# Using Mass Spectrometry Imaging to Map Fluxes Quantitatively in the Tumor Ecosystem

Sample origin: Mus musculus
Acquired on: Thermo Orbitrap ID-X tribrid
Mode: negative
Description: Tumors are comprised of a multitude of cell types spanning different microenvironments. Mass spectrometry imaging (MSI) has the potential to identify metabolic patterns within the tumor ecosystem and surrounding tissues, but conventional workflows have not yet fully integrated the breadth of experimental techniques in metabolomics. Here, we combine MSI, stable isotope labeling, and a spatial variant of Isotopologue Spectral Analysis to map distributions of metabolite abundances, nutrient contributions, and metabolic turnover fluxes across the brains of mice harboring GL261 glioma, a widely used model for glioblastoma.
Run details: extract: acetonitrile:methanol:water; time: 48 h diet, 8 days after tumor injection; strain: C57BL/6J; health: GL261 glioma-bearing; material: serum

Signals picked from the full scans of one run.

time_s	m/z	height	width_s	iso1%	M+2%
784	742.868	2.7e3	92	-	-
786	105.936	3.2e4	85	-	-
786	91.031	2.7e4	20	9	-
786	87.009	4.9e3	9	-	-
786	608.898	3.0e3	36	-	-
786	117.019	2.8e3	116	-	-
788	103.040	6.1e4	47	3	-
788	83.025	1.4e4	165	-	-
788	560.841	8.4e3	96	-	-
788	75.009	4.1e3	31	-	-
788	90.971	3.7e3	94	-	-
788	567.887	3.6e3	40	-	-
788	121.041	3.4e3	61	-	-
788	159.102	3.2e3	145	-	-
788	212.834	3.2e3	49	-	-
788	127.897	2.9e3	149	-	-
788	90.010	2.9e3	38	-	-
788	68.996	2.7e3	31	-	-
790	93.002	1.2e5	29	-	-
790	594.795	4.8e3	96	-	-
790	659.815	3.9e3	31	-	-
793	91.031	2.1e4	31	-	-
793	118.993	1.1e4	158	-	-
793	101.025	5.2e3	22	-	-
793	350.910	4.7e3	54	-	-
793	327.843	4.2e3	47	-	-
793	472.858	4.1e3	63	-	-
793	157.951	3.7e3	74	-	-
793	312.916	3.5e3	27	-	-
793	203.834	2.8e3	96	-	-
795	125.900	1.2e4	36	-	-
795	274.884	6.8e3	9	-	-
795	91.040	3.6e3	27	-	-
795	538.866	3.4e3	36	-	-
795	88.041	3.4e3	63	-	-
795	571.832	2.8e3	54	-	-
797	94.993	8.8e3	7	-	-
797	78.961	8.5e3	29	-	-
797	461.866	4.6e3	31	-	-
797	326.845	4.6e3	29	-	-
797	91.024	3.3e3	47	-	-
797	173.424	3.0e3	89	-	-
797	124.041	2.8e3	45	-	-
799	156.950	1.6e4	27	-	-
799	174.963	1.1e4	22	-	-
799	87.009	9.7e3	22	-	-
799	156.952	7.6e3	27	-	-
799	91.024	6.6e3	25	-	-
799	92.036	4.9e3	11	-	-
799	174.964	4.6e3	27	-	-
799	112.988	4.4e3	25	-	-
799	78.961	4.0e3	25	-	-
799	156.953	3.5e3	25	-	-
799	95.981	3.4e3	49	-	-
804	191.021	3.1e3	13	-	-
806	216.926	1.2e5	67	-	-
806	227.203	1.1e4	9	-	-
806	550.844	9.4e3	52	-	-
806	317.863	9.2e3	29	-	-
806	572.826	6.8e3	34	-	-
806	648.824	5.2e3	40	-	-
806	394.873	4.5e3	98	-	-
806	726.810	3.7e3	45	-	-
806	130.060	3.4e3	55	-	-
806	586.824	3.3e3	94	-	-
806	410.859	3.0e3	72	-	-
806	238.894	2.8e3	25	-	-
808	174.962	2.1e4	27	-	-
808	746.814	1.1e4	92	-	-
808	636.850	6.3e3	45	-	-
808	647.840	6.3e3	13	-	-
808	571.836	5.7e3	16	-	-
808	559.858	5.5e3	18	-	-
808	747.799	3.1e3	45	-	-
808	582.823	2.9e3	18	-	-
808	274.916	2.8e3	16	-	-
810	570.850	3.9e4	27	-	-
810	89.026	9.4e3	16	-	-
810	396.861	9.1e3	54	-	-
810	768.796	7.6e3	9	-	-
810	258.915	6.7e3	16	-	-
810	436.841	5.5e3	16	-	-
810	494.845	5.1e3	9	-	-
810	255.241	4.8e3	49	-	-
810	174.965	4.1e3	20	-	-
810	129.092	3.9e3	20	-	-
810	128.036	3.8e3	31	-	-
810	156.954	2.9e3	38	-	-
810	670.806	2.8e3	36	-	-
810	87.045	2.7e3	160	-	-
813	394.885	7.1e4	13	-	-
813	416.867	5.6e4	9	-	-
813	592.832	2.7e4	9	-	-
813	614.814	2.0e4	9	-	-
813	636.796	1.8e4	9	-	-
813	94.993	1.5e4	22	-	-
813	281.251	1.2e4	18	-	-
813	107.934	9.8e3	87	-	-
813	68.996	7.5e3	52	-	-
813	418.843	7.1e3	13	-	-
813	80.965	6.2e3	40	-	-
813	118.993	5.4e3	26	-	-
813	255.242	4.3e3	31	-	-
813	278.887	3.5e3	16	-	-
813	94.983	3.1e3	20	-	-
813	326.868	3.0e3	63	-	-
815	438.849	2.6e4	9	-	-
815	460.831	2.5e4	9	-	-
815	544.813	8.4e3	9	-	-
815	537.820	5.0e3	28	-	-
815	378.856	4.9e3	13	-	-
815	89.026	4.5e3	27	-	-
815	298.943	3.3e3	187	-	-
817	452.831	1.8e4	13	-	-
817	399.849	1.7e4	9	-	-
817	505.814	9.5e3	7	-	-
817	419.846	6.5e3	7	-	-
817	94.982	6.2e3	13	-	-
817	472.829	5.4e3	11	-	-
819	236.931	5.3e4	34	-	-
822	196.934	3.4e3	13	-	-
824	364.878	8.1e4	27	-	-
824	324.885	5.2e4	30	-	-
824	166.953	6.7e3	21	-	-
826	536.814	5.4e4	25	-	-
826	150.963	3.7e4	21	-	-
826	479.832	3.2e4	21	-	-
826	228.941	3.0e4	16	-	-
826	334.883	2.0e4	16	-	-
826	166.962	1.9e4	19	-	-
826	144.979	1.6e4	12	-	-
826	166.963	1.5e4	12	-	-
826	138.999	1.5e4	21	-	-
826	100.987	1.3e4	13	-	-
826	627.788	1.0e4	23	-	-
826	638.780	9.4e3	23	-	-
826	280.895	6.0e3	23	-	-
826	122.971	4.7e3	23	-	-
826	185.972	4.5e3	19	-	-
826	300.923	4.1e3	21	-	-
826	341.883	3.5e3	23	-	-
828	426.850	5.9e4	21	8	-
828	521.823	3.4e4	19	-	-
828	654.789	2.8e4	14	-	-
828	802.745	2.4e4	14	-	-
828	642.779	2.4e4	25	-	-
828	294.914	1.6e4	19	-	-
828	771.744	1.6e4	14	-	-
828	585.797	1.2e4	21	-	-
828	287.902	1.0e4	19	-	-
828	315.401	1.0e4	21	56	-
828	173.424	8.4e3	21	-	-
828	844.725	8.4e3	12	-	-
828	362.880	8.1e3	23	-	-
828	666.282	7.9e3	14	-	-
828	552.811	7.8e3	21	-	-
828	264.926	7.7e3	30	-	-
828	400.843	7.5e3	8	-	-
828	605.793	7.4e3	19	-	-
828	273.925	7.3e3	19	-	-
828	499.828	6.6e3	19	-	-
828	334.920	6.2e3	17	-	-
828	691.761	6.0e3	19	-	-
828	228.945	5.7e3	14	-	-
828	294.888	5.6e3	19	-	-
828	680.768	5.5e3	19	-	-
828	162.968	5.4e3	16	-	-
828	188.932	4.7e3	19	-	-
828	522.324	4.5e3	10	-	-
828	532.815	4.0e3	23	-	-
828	719.266	3.9e3	8	-	-
828	334.868	3.1e3	10	-	-
830	652.790	3.4e4	17	-	-
830	250.939	2.9e4	17	-	-
830	228.925	2.9e4	14	-	-
830	269.927	2.4e4	19	-	-
830	685.776	2.4e4	14	-	-
830	162.956	2.0e4	19	-	-
830	295.408	1.8e4	14	-	-
830	325.903	1.8e4	12	-	-
830	167.961	1.7e4	23	-	-
830	230.947	1.6e4	17	-	-
830	431.868	1.5e4	12	-	-
830	244.965	1.5e4	19	-	-
830	537.833	1.4e4	14	-	-
830	388.888	1.3e4	17	-	-
830	150.964	1.3e4	19	-	-
830	287.899	1.2e4	21	-	-
830	367.897	1.1e4	14	-	-
830	683.441	1.0e4	12	-	-
830	613.300	9.9e3	17	-	-
830	334.913	8.9e3	21	-	-
830	309.951	8.9e3	12	-	-
830	696.780	8.8e3	19	-	-
830	268.936	8.3e3	21	-	-
830	420.865	8.1e3	12	-	-
830	228.956	7.3e3	14	-	-
830	374.370	6.8e3	21	-	-
830	580.314	6.8e3	12	106	-
830	897.708	6.6e3	12	-	-
830	142.997	6.5e3	16	-	-
830	203.986	6.5e3	16	-	-
830	655.292	5.9e3	12	-	-
830	372.871	5.1e3	21	-	-
830	760.754	5.0e3	12	-	-
830	141.017	4.9e3	16	-	-
830	352.873	4.7e3	21	-	-
830	686.277	4.4e3	8	-	-
830	354.924	4.3e3	14	-	-
830	367.901	4.2e3	12	-	-
830	726.761	4.1e3	17	-	-
830	269.961	4.1e3	19	-	-
830	538.819	4.0e3	21	-	-
830	82.974	3.9e3	19	-	-
830	480.334	3.8e3	14	-	-
830	228.822	3.6e3	12	-	-
830	428.870	3.4e3	21	-	-
830	115.077	3.4e3	17	-	-
830	732.095	3.1e3	8	-	-
830	91.971	3.0e3	14	-	-
832	376.907	1.1e5	17	5	-
832	140.978	1.1e5	19	-	-
832	718.762	1.1e5	14	10	-
832	356.905	9.6e4	17	4	-
832	348.388	8.7e4	14	58	-
832	373.868	7.8e4	21	-	-
832	368.384	7.0e4	14	58	-
832	401.370	6.9e4	14	6	-
832	559.815	6.9e4	14	7	-
832	206.950	6.8e4	14	-	-
832	389.877	6.4e4	12	-	-
832	190.955	5.9e4	19	-	-
832	99.006	5.8e4	21	-	-
832	453.850	5.0e4	14	-	-
832	340.881	4.8e4	19	-	-
832	256.927	4.5e4	17	-	-
832	665.780	4.4e4	14	9	-
832	482.872	4.2e4	17	-	-
832	229.935	4.2e4	19	-	-
832	378.886	4.1e4	14	-	-
832	590.816	4.1e4	17	-	-
832	362.891	3.9e4	17	-	-
832	325.906	2.9e4	10	-	-
832	402.884	2.8e4	12	-	-
832	244.963	2.7e4	19	-	-
832	468.841	2.3e4	21	-	-
832	312.914	2.1e4	17	-	-
832	408.884	2.0e4	14	-	-
832	250.942	2.0e4	17	-	-
832	68.090	1.8e4	12	-	-
832	468.856	1.8e4	17	-	-
832	242.945	1.8e4	17	-	-
832	142.996	1.7e4	14	-	-
832	738.758	1.7e4	14	-	-
832	526.829	1.6e4	14	-	-
832	621.815	1.6e4	12	-	-
832	163.963	1.6e4	19	-	-
832	181.009	1.5e4	21	-	-
832	84.991	1.5e4	25	-	-
832	601.807	1.5e4	14	-	-
832	68.089	1.3e4	12	-	-
832	415.858	1.3e4	15	-	-
832	643.798	1.3e4	12	-	-
832	362.876	1.2e4	19	-	-
832	791.740	9.7e3	17	-	-
832	82.975	9.1e3	17	-	-
832	526.843	8.9e3	17	-	-
832	100.217	8.7e3	17	-	-
832	427.351	8.6e3	19	-	-
832	707.769	8.4e3	10	-	-
832	100.218	8.1e3	17	-	-
832	83.724	7.7e3	17	-	-
832	758.755	7.5e3	17	-	-
832	886.727	7.4e3	12	-	-
832	579.825	7.0e3	17	-	-
832	512.853	6.1e3	17	-	-
832	73.727	6.0e3	19	-	-
832	73.726	5.7e3	17	-	-
832	457.850	5.7e3	10	-	-
832	877.709	5.5e3	17	-	-
832	67.231	5.4e3	19	-	-
832	749.761	5.4e3	10	-	-
832	318.892	5.4e3	25	-	-
832	425.852	5.3e3	23	-	-
832	508.850	5.1e3	10	-	-
832	674.799	5.1e3	12	-	-
832	84.991	4.9e3	14	-	-
832	598.789	4.4e3	21	-	-
832	424.858	4.1e3	19	-	-
832	203.988	4.1e3	17	-	-
832	632.808	4.0e3	10	-	-
832	286.890	3.9e3	14	-	-
832	86.972	3.9e3	12	-	-
832	866.716	3.8e3	14	-	-
832	74.269	3.6e3	10	-	-
832	91.972	3.2e3	14	-	-
832	286.908	2.7e3	21	-	-
832	127.001	2.7e3	21	-	-
832	110.217	2.7e3	10	-	-
834	204.971	1.4e5	19	-	-
834	310.935	1.1e5	19	4	-
834	270.942	8.9e4	19	4	-
834	416.900	8.7e4	17	-	-
834	393.864	8.5e4	19	5	-
834	182.989	8.2e4	19	-	-
834	579.811	4.5e4	14	-	-
834	470.842	4.4e4	23	-	-
834	296.919	4.2e4	17	-	-
834	334.909	2.6e4	19	-	-
834	189.942	2.5e4	21	21	-
834	295.405	2.5e4	17	-	-
834	188.935	2.3e4	21	-	-
834	446.846	2.2e4	23	-	-
834	400.881	2.0e4	21	-	-
834	522.864	1.7e4	17	-	-
834	355.901	1.6e4	14	-	-
834	632.794	1.6e4	14	24	-
834	495.841	1.3e4	12	-	-
834	302.903	1.3e4	27	24	-
834	168.973	1.2e4	21	-	-
834	568.833	1.2e4	12	-	-
834	588.837	1.1e4	17	-	-
834	400.889	1.1e4	19	-	-
834	228.943	1.1e4	12	-	-
834	480.853	1.0e4	17	-	-
834	122.971	9.5e3	19	-	-
834	166.993	9.4e3	21	-	-
834	400.893	8.7e3	14	-	-
834	664.761	8.6e3	19	-	-
834	181.011	8.6e3	17	-	-
834	188.947	8.5e3	21	-	-
834	560.317	8.2e3	14	62	-
834	162.967	7.8e3	17	-	-
834	83.725	7.7e3	19	-	-
834	173.425	7.4e3	10	-	-
834	269.958	7.4e3	17	-	-
834	510.833	7.4e3	19	-	-
834	381.883	7.0e3	12	-	-
834	394.365	6.9e3	16	62	-
834	230.949	6.8e3	17	-	-
834	268.939	6.8e3	14	-	-
834	616.797	6.8e3	25	-	-
834	663.807	6.8e3	12	-	-
834	315.405	6.5e3	10	-	-
834	454.353	6.4e3	12	-	-
834	390.380	6.0e3	15	-	-
834	67.232	5.9e3	19	-	-
834	128.980	5.9e3	14	-	-
834	813.737	5.3e3	10	-	-
834	404.872	5.2e3	21	-	-
834	278.902	5.2e3	19	-	-
834	341.384	4.7e3	19	-	-
834	602.309	4.5e3	12	-	-
834	340.916	4.5e3	23	-	-
834	98.022	4.4e3	17	-	-
834	144.981	4.2e3	19	-	-
834	361.886	3.8e3	14	-	-
834	162.952	3.5e3	10	-	-
834	286.902	3.5e3	21	-	-
834	188.930	3.3e3	19	-	-
834	110.216	2.8e3	12	-	-
834	198.943	2.8e3	34	-	-
836	430.850	6.9e4	25	-	-
836	320.888	3.6e4	15	-	-
836	228.938	3.0e4	11	-	-
836	236.933	2.5e4	12	-	-
836	206.952	2.1e4	10	-	-
836	334.907	2.1e4	21	-	-
836	188.946	2.0e4	19	-	-
836	294.916	1.9e4	12	-	-
836	558.796	1.7e4	25	-	-
836	166.961	1.3e4	21	-	-
836	309.894	1.1e4	19	-	-
836	347.901	1.1e4	15	-	-
836	281.251	9.3e3	9	-	-
836	280.923	8.5e3	34	-	-
836	386.859	8.3e3	21	-	-
836	335.398	6.4e3	15	-	-
836	293.178	5.9e3	23	-	-
836	574.806	5.8e3	23	-	-
836	458.838	5.2e3	9	-	-
836	367.894	4.9e3	16	-	-
836	354.891	4.5e3	12	-	-
836	392.866	4.4e3	12	-	-
836	492.824	3.5e3	25	-	-
836	485.839	3.3e3	21	-	-
838	298.906	5.7e4	27	-	-
838	96.988	3.8e4	25	-	-
838	103.041	1.4e4	13	-	-
838	278.899	1.1e4	23	-	-
838	166.954	1.1e4	11	-	-
838	278.941	7.8e3	32	-	-
838	384.864	7.5e3	25	-	-
838	302.905	7.1e3	19	-	-
838	278.944	5.8e3	15	-	-
838	344.871	5.6e3	25	-	-
838	163.994	4.7e3	21	-	-
838	76.970	4.4e3	17	-	-
838	450.836	3.8e3	21	-	-
840	218.920	3.4e4	13	-	-
